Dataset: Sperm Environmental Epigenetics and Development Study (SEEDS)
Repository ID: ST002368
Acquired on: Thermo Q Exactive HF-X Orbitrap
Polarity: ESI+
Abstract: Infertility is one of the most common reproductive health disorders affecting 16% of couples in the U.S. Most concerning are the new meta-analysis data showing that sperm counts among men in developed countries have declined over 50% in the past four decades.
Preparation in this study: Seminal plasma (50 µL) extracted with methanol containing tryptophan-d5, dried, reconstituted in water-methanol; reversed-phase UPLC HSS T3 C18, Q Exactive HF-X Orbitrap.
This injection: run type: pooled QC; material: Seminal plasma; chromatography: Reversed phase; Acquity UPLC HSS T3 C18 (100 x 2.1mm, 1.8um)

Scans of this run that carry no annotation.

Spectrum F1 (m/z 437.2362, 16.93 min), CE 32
large (above 10% of base peak): 437.2305 / 184.0738 / 427.8026 | small (below 10%): 86.0962 / 185.0785 / 428.2964 / 124.9998 / 259.0020 / 302.7966 / 186.0767 / 208.8770 / 184.0368

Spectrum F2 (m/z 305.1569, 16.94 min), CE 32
large (above 10% of base peak): 305.1578 / 220.8842 / 218.8682 / 202.8735 / 219.8753 | small (below 10%): 201.8656 / 290.9609 / 67.9350 / 203.8797 / 234.9003 / 51.9402 / 242.9051 / 216.8907 / 221.8833 / 277.8516 / 217.8592 / 102.9475 / 230.8666 / 232.8848 / 276.8525 / 272.9501 / 84.9376

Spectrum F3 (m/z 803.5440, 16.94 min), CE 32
large (above 10% of base peak): 184.0736 / 185.0764 | small (below 10%): 86.0965 / 125.0000

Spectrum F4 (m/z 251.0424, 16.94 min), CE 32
large (above 10% of base peak): 98.9844 / 173.0111 / 161.0101 / 219.0140 / 143.0015 / 116.9846 / 99.0814 / 191.0251 / 158.9954 / 210.8777 / 174.9917 / 57.9352 / 85.0650 / 251.0425 | small (below 10%): 132.9793 / 149.9860 / 244.8932 / 226.8787 / 59.0498 / 212.8961 / 241.8714 / 218.9758

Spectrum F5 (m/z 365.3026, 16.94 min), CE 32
large (above 10% of base peak): 336.9317 / 365.3034 / 218.8680 / 220.8835 / 202.8736 / 318.9213 / 337.9352 | small (below 10%): 219.8707 / 230.8680 / 80.9479 / 90.9767 / 200.8594 / 203.8795 / 350.9478 / 319.9278 / 184.8624 / 216.8906 / 203.0559 / 158.9678 / 221.8805

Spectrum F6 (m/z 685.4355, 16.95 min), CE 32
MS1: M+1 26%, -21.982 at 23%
large (above 10% of base peak): 685.4321 | small (below 10%): 486.0615

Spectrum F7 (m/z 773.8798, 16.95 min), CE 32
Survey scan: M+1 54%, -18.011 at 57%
large (above 10% of base peak): 184.0740 / 439.9178 / 598.8699 / 771.5707

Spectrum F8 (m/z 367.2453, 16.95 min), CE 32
large (above 10% of base peak): 367.2434 / 338.9334 | small (below 10%): 80.9480 / 204.8753 / 320.9298 / 285.0752 / 187.1177

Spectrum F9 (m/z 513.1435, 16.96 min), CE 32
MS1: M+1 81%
large (above 10% of base peak): 513.1429 | small (below 10%): 57.0122 / 57.0181

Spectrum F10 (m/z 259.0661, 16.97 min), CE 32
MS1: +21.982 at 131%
large (above 10% of base peak): 245.0508 / 215.0399 / 185.0294 / 219.8763 / 197.0299 / 218.8655 | small (below 10%): 167.0190 / 227.0494 / 201.0252 / 183.0163 / 201.8671 / 231.0362 / 67.9349 / 213.0253 / 218.8255

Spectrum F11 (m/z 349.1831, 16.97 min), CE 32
large (above 10% of base peak): 349.1827 | small (below 10%): 272.9809 / 320.9544 / 218.8897 / 216.8728 / 302.9472 / 139.0157 / 200.8802 / 196.9720 / 215.0219

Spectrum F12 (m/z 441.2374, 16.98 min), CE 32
large (above 10% of base peak): 176.9923 / 315.1576 / 171.0046 / 184.0724 / 74.8975

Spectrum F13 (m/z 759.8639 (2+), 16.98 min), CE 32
large (above 10% of base peak): 184.0735 / 598.8912 / 185.0770 | small (below 10%): 439.9171 / 599.8906 / 125.0003 / 757.8601 / 596.8948

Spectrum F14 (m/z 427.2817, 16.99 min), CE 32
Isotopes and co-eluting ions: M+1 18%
large (above 10% of base peak): 427.2820 | small (below 10%): 184.0722 / 301.1428 / 315.1543 / 399.7925

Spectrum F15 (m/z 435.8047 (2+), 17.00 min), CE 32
large (above 10% of base peak): 184.0736 / 426.7982 / 427.3007 / 357.2075 / 426.3024 / 435.8026 / 86.0963 / 339.1990 | small (below 10%): 259.0018 / 262.2528 / 375.2217 / 264.2664 / 155.0116 / 371.2270 / 251.1212 / 668.5399 / 337.1808 / 361.2078 / 125.0002 / 407.2381 / 71.0858 / 379.2076

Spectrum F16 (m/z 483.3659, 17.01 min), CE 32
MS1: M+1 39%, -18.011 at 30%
large (above 10% of base peak): 329.2433 / 215.8138 / 455.9282 / 472.2304

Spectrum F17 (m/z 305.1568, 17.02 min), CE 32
large (above 10% of base peak): 305.1578 / 220.8839 / 218.8679 / 202.8732 | small (below 10%): 290.9627 / 219.8744 / 201.8660 / 67.9349 / 203.8797 / 234.9000 / 242.9049 / 51.9402 / 221.8863 / 216.8898 / 230.8666 / 232.8838 / 84.9374 / 217.8596 / 277.8542 / 236.8786 / 272.9529 / 102.9477

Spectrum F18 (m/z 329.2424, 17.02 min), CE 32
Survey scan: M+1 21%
large (above 10% of base peak): 329.2442 / 98.9842 | small (below 10%): 174.9934 / 294.9572 / 300.9482 / 282.9372 / 176.9901 / 144.9956 / 276.9465 / 190.8748 / 72.9372 / 208.8837 / 163.0053 / 84.9372 / 206.8686 / 252.9969 / 214.8955

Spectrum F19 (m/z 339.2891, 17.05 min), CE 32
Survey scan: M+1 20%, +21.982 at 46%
large (above 10% of base peak): 339.2875 / 69.0701 / 83.0856 / 95.0857 / 97.1012 / 81.0700 / 121.1013 / 202.8738 / 55.0545 / 310.9309 / 322.9531 | small (below 10%): 220.8844 / 135.1167 / 109.1015 / 67.0543 / 57.0701 / 304.9415 / 57.0337 / 218.8677 / 149.1321 / 93.0702 / 107.0857

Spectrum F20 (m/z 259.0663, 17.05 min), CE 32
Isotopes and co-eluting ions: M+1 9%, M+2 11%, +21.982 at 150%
large (above 10% of base peak): 215.0402 / 245.0507 / 185.0294 / 219.8756 / 197.0305 / 218.8680 | small (below 10%): 201.0229 / 227.0467 / 167.0190 / 183.0144 / 201.8668 / 67.9352 / 231.0366 / 213.0271 / 220.8814 / 170.1181 / 203.8810 / 51.9404

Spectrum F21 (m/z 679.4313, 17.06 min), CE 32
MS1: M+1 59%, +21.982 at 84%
large (above 10% of base peak): 511.2438 / 455.1807 / 343.0556 / 399.1180 / 567.3066 | small (below 10%): 340.1815 / 57.0702 / 341.1853 / 305.0760

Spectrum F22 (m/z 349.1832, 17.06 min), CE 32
large (above 10% of base peak): 349.1828 | small (below 10%): 272.9813 / 320.9643 / 200.8785 / 302.9466 / 216.8724 / 218.8890 / 139.0140 / 264.2763 / 228.8745

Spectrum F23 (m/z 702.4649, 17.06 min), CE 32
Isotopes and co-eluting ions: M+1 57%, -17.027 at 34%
large (above 10% of base peak): 362.1650 / 155.9619 / 184.0740 / 80.9480 / 169.9778 / 212.0255 / 190.0035 / 361.1661 | small (below 10%): 189.0056 / 360.1372 / 363.1805 / 341.3095 / 416.2334 / 224.0248 / 192.0347 / 210.0099 / 168.9703 / 178.0191 / 171.9933 / 186.0096 / 153.9834 / 181.9766

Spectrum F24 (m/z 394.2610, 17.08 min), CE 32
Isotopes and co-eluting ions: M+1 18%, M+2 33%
large (above 10% of base peak): 184.0273 / 394.2615 / 174.0061 / 188.0216 / 170.0111 / 198.0428 / 158.0111 / 202.0370 / 172.0267 / 296.1518 / 155.9955 / 254.1048 / 212.0582 / 240.0894 / 186.0421 / 226.0733 / 282.1351 / 181.0529 / 176.0215 / 310.1671 / 195.0679 / 167.0372

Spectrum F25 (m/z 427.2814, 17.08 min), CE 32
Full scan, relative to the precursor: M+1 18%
large (above 10% of base peak): 427.2797 / 413.2697 / 395.2585 | small (below 10%): 189.0187 / 171.0088 / 185.0248 / 315.1534 / 199.0393 / 92.9614 / 301.1415 / 148.9883 / 391.2303 / 175.0047 / 162.9681 / 203.0378 / 393.2440 / 147.9570 / 389.2134 / 184.0746 / 267.1055 / 155.9619 / 241.0895

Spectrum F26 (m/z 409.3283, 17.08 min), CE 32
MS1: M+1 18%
large (above 10% of base peak): 409.3289 | small (below 10%): 409.0735

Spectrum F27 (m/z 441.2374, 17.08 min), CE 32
large (above 10% of base peak): 413.2701 / 395.2595 / 315.1560 / 189.0192 / 176.9924 / 171.0075 / 432.3113 / 185.0256 / 184.0739 / 393.2422 | small (below 10%): 162.9671 / 92.9621 / 427.2830 / 148.9878 / 203.0368 / 175.0037 / 391.2271 / 174.0067 / 147.9569 / 385.2397 / 134.9726 / 432.8065

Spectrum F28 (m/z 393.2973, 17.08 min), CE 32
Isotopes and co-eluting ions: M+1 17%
large (above 10% of base peak): 184.0271 / 281.1763 / 99.0626 / 174.0066 / 80.9478 / 188.0226 / 150.0270 / 162.9654

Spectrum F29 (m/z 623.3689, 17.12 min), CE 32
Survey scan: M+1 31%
large (above 10% of base peak): 511.2430 / 455.1803 / 343.0556 / 399.1174 | small (below 10%): 57.0702 / 567.3050 / 249.0135 / 305.0731 / 511.0692

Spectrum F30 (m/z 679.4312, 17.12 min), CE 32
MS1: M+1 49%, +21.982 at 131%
large (above 10% of base peak): 511.2432 / 455.1804 / 343.0551 / 399.1180 / 567.3054 / 338.1650 | small (below 10%): 57.0701 / 339.1709 / 340.1820 / 190.0048 / 305.0767

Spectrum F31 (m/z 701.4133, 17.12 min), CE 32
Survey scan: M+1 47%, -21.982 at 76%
large (above 10% of base peak): 701.4117 / 80.9480 | small (below 10%): 184.0736 / 77.9291 / 643.5191 / 361.1694 / 360.1721 / 302.7969 / 363.1786 / 77.9400 / 341.3034 / 359.1685 / 215.8447 / 197.0107

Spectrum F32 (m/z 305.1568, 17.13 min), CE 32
large (above 10% of base peak): 305.1576 / 220.8839 / 218.8680 / 202.8734 | small (below 10%): 290.9624 / 219.8754 / 67.9350 / 201.8655 / 203.8803 / 234.8995 / 51.9402 / 242.9065 / 221.8851 / 216.8893 / 84.9379 / 230.8676 / 102.9479 / 277.8520 / 276.8532 / 232.8818 / 217.8594 / 272.9523

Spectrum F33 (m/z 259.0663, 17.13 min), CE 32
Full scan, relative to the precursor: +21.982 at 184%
large (above 10% of base peak): 215.0403 / 245.0507 / 185.0299 / 219.8764 / 197.0295 / 218.8691 | small (below 10%): 167.0188 / 227.0497 / 201.0253 / 231.0379 / 201.8670 / 183.0158 / 67.9350 / 220.8806 / 213.0282 / 170.1184 / 203.8827 / 212.9736

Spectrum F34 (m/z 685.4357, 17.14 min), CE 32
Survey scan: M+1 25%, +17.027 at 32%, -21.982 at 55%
large (above 10% of base peak): 685.4304 | small (below 10%): 89.0594 / 677.1791 / 623.8986 / 566.5648 / 586.4135

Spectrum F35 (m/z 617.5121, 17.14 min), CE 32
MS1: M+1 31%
large (above 10% of base peak): 617.5117 | small (below 10%): 264.2705 / 463.2208 / 250.2532

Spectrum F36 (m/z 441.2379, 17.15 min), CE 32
large (above 10% of base peak): 315.1556 / 171.0061 | small (below 10%): 189.0152

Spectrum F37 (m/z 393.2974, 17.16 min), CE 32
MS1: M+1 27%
large (above 10% of base peak): 393.3010 | small (below 10%): 302.7657 / 149.0580 / 266.9723 / 286.7934 / 361.1673 / 123.0592

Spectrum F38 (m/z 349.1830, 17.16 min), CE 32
large (above 10% of base peak): 349.1823 | small (below 10%): 272.9815 / 320.9630 / 302.9455 / 216.8739 / 218.8890 / 200.8799 / 139.0151 / 302.7779

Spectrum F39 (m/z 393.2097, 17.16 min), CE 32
large (above 10% of base peak): 393.2065 | small (below 10%): 266.9725 / 270.2770 / 281.1718 / 95.0839 / 149.0593 / 55.0397

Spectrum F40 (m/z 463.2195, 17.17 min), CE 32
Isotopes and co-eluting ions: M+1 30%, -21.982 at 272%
large (above 10% of base peak): 124.9372 / 302.7983 / 148.1777 / 105.1048 / 307.7123 / 70.9439

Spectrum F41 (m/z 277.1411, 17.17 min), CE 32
large (above 10% of base peak): 208.8837 / 72.9371 / 235.1687 / 190.8735 / 206.8644 / 224.8787 / 191.8807 / 84.9379 / 207.8763 / 209.8904 / 90.9477 / 102.9481 / 149.9866 / 55.9347 / 220.8830 / 236.8805 / 226.8937 / 222.8977 | small (below 10%): 252.8747 / 118.9437 / 57.0703 / 218.8670

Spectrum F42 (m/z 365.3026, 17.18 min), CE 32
large (above 10% of base peak): 336.9319 / 365.3037 / 218.8680 / 202.8732 / 220.8837 / 318.9211 / 337.9330 | small (below 10%): 219.8713 / 184.0743 / 200.8598 / 203.8769 / 302.7895 / 300.9136 / 230.8683 / 350.9474 / 184.8659 / 201.8671 / 232.8815 / 356.7288 / 333.1612 / 51.9404

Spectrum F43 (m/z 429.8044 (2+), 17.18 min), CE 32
large (above 10% of base peak): 184.0737 / 311.2964 / 420.7982 / 420.2996 / 359.0260 / 421.2990 / 71.0859 / 259.0014 / 73.0470 / 294.1561 / 264.2660 | small (below 10%): 167.0547 / 86.0964 / 474.3220 / 231.6659 / 63.9971 / 145.1347 / 241.0725

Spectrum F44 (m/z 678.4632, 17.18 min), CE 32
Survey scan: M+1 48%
large (above 10% of base peak): 338.1647 / 190.0034 | small (below 10%): 171.9934 / 155.9617 / 240.0568 / 226.0401 / 186.0090 / 678.4656 / 416.2324 / 339.1809 / 394.1895 / 336.1486 / 204.0194 / 360.2048 / 189.0061 / 185.0114 / 175.9879 / 149.9714 / 340.1870 / 200.0259 / 170.9949 / 342.1959

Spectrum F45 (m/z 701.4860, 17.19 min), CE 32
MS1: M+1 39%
large (above 10% of base peak): 80.9479 / 643.5240 / 184.0728

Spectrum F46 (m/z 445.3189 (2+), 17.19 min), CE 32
large (above 10% of base peak): 184.0735 / 420.8010 / 420.3006 / 419.7983 / 293.1516 / 86.0963 / 445.3141 / 429.8069 / 294.1584 | small (below 10%): 259.0013 / 300.1612 / 293.6525 / 436.8123 / 594.3528 / 359.0253 / 256.0022 / 264.2678 / 429.3017 / 125.0000 / 413.2634 / 656.5287 / 419.2917

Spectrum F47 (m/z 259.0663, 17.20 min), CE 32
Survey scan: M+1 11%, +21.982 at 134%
large (above 10% of base peak): 245.0508 / 215.0403 / 185.0298 / 218.8696 / 197.0304 / 219.8765 | small (below 10%): 167.0190 / 201.0247 / 183.0140 / 227.0475 / 201.8652 / 213.0253 / 67.9349 / 231.0349 / 170.1165 / 203.8817 / 220.8843 / 212.9710

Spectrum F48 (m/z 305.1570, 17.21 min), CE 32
large (above 10% of base peak): 305.1580 / 220.8837 / 218.8680 / 202.8732 | small (below 10%): 219.8746 / 290.9625 / 201.8651 / 67.9351 / 203.8799 / 234.8987 / 51.9403 / 242.9046 / 216.8894 / 221.8845 / 230.8675 / 217.8575 / 232.8832 / 84.9375 / 277.8519 / 184.8640 / 236.8796 / 200.8591

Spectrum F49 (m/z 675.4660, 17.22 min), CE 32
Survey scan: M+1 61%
large (above 10% of base peak): 335.1664 / 184.0737 / 333.1512 | small (below 10%): 331.1351 / 357.2101 / 413.2317

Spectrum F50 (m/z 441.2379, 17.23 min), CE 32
large (above 10% of base peak): 315.1569 / 171.0059

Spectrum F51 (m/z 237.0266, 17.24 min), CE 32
large (above 10% of base peak): 223.0637 / 108.9593 / 106.9438 / 71.0495 / 207.0680 / 73.0467 / 191.0240 / 209.0331 / 222.9564 | small (below 10%): 150.9889 / 107.0510 / 205.0028 / 76.9321 / 148.9739 / 207.0297 / 126.9685 / 160.9731 / 122.9740 / 161.0095 / 120.9586 / 189.0060 / 93.9351

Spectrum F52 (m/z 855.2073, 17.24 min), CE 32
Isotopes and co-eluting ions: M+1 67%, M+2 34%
large (above 10% of base peak): 184.0733 / 855.2104 / 86.0967 / 185.0762 / 643.5231 / 575.1481

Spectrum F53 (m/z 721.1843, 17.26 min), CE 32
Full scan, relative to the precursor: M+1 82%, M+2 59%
large (above 10% of base peak): 721.1882 / 184.0741 | small (below 10%): 80.1265 / 80.1356 / 55.7143 / 85.8555

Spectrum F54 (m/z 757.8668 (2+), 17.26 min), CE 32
large (above 10% of base peak): 184.0735 / 598.8885 / 757.8694 | small (below 10%): 612.9092 / 594.8969 / 439.9150 / 124.9999 / 596.8925 / 916.8351

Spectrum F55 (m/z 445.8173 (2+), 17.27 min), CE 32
large (above 10% of base peak): 184.0734 / 420.7999 / 421.3026 / 420.2998 / 293.1532 / 259.0016 / 359.0300 / 429.8065 / 294.1586 / 86.0966 | small (below 10%): 287.1498 / 419.7890 / 286.1430 / 430.3051 / 124.9999 / 436.8118 / 73.0470 / 594.3555 / 264.2702 / 293.6520 / 437.3126 / 91.0575

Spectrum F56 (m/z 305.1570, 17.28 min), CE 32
large (above 10% of base peak): 305.1579 / 220.8838 / 218.8681 / 202.8733 / 201.8654 | small (below 10%): 219.8736 / 290.9620 / 67.9349 / 203.8794 / 234.8999 / 51.9402 / 216.8900 / 242.9053 / 221.8845 / 230.8660 / 217.8540 / 232.8788 / 277.8506 / 84.9379 / 276.8552 / 102.9478 / 236.8781

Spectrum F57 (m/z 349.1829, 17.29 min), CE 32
large (above 10% of base peak): 349.1827 | small (below 10%): 272.9818 / 320.9624 / 200.8783 / 218.8884 / 302.9462 / 216.8732 / 139.0153 / 302.7834 / 201.8881 / 290.9609

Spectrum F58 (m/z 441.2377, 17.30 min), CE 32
large (above 10% of base peak): 315.1566 / 171.0059

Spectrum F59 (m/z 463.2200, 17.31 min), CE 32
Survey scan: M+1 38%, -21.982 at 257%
large (above 10% of base peak): 463.2161 | small (below 10%): 124.9379 / 80.9478 / 180.9626 / 71.0860 / 113.9601 / 302.8081 / 287.0451 / 261.0891

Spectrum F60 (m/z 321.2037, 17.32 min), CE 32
large (above 10% of base peak): 321.2076 / 306.9387 / 206.8889 / 222.8825 / 204.8726 / 220.8719 / 188.8800 / 221.8802 / 80.9486 / 202.8817 | small (below 10%): 289.1852 / 205.8814 / 70.9417 / 163.0048 / 208.8845 / 218.8866 / 84.9379 / 288.9321 / 145.9680 / 160.9894 / 232.8672 / 51.9403

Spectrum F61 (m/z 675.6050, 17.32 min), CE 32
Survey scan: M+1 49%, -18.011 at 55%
large (above 10% of base peak): 675.6110 / 307.2589 / 335.1657 / 184.0736 | small (below 10%): 513.0380 / 113.9628 / 88.0092

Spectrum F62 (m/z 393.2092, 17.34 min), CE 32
large (above 10% of base peak): 393.2080 | small (below 10%): 302.7677 / 80.9477 / 334.7891 / 145.0470 / 236.9102 / 137.8889 / 271.2808 / 72.9019 / 56.0244

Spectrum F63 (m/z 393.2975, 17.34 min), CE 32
large (above 10% of base peak): 149.0592 / 266.9763 / 334.7817 / 80.9471 / 57.0707
